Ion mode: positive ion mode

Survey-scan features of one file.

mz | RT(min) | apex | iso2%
186.960 | 4.98 | 3.8e1 | -
393.217 | 4.98 | 1.6e1 | -
373.130 | 4.98 | 1.5e1 | -
172.001 | 4.98 | 1.4e1 | -
701.206 | 5.00 | 2.0e1 | -
130.013 | 5.01 | 1.4e1 | -
672.198 | 5.01 | 3.7e1 | -
209.158 | 5.01 | 1.8e1 | -
569.823 | 5.02 | 4.3e1 | -
734.141 | 5.03 | 2.8e1 | -
735.160 | 5.03 | 1.5e1 | -
624.276 | 5.04 | 3.3e1 | -
115.969 | 5.05 | 1.4e1 | -
102.014 | 5.05 | 1.3e1 | -
493.141 | 5.06 | 4.9e1 | -
331.087 | 5.06 | 4.5e1 | -
596.292 | 5.06 | 4.3e1 | -
114.975 | 5.07 | 1.4e1 | -
111.986 | 5.07 | 2.0e1 | -
171.997 | 5.07 | 1.4e1 | -
689.229 | 5.08 | 2.0e1 | -
802.216 | 5.10 | 1.6e1 | -
127.041 | 5.11 | 3.9e1 | -
163.062 | 5.11 | 3.5e1 | -
289.103 | 5.11 | 2.9e1 | -
145.054 | 5.11 | 2.3e1 | -
307.107 | 5.12 | 6.2e1 | -
177.057 | 5.12 | 2.5e1 | -
103.042 | 5.12 | 1.5e1 | -
158.006 | 5.12 | 1.9e1 | -
552.262 | 5.13 | 5.4e1 | -
570.201 | 5.13 | 3.9e1 | -
787.213 | 5.14 | 5.9e1 | -
875.266 | 5.14 | 2.6e1 | -
393.210 | 5.15 | 4.1e1 | -
111.987 | 5.16 | 2.2e1 | -
641.219 | 5.16 | 1.6e1 | -
655.204 | 5.18 | 4.0e1 | -
336.193 | 5.18 | 3.6e1 | -
171.996 | 5.19 | 1.3e1 | -
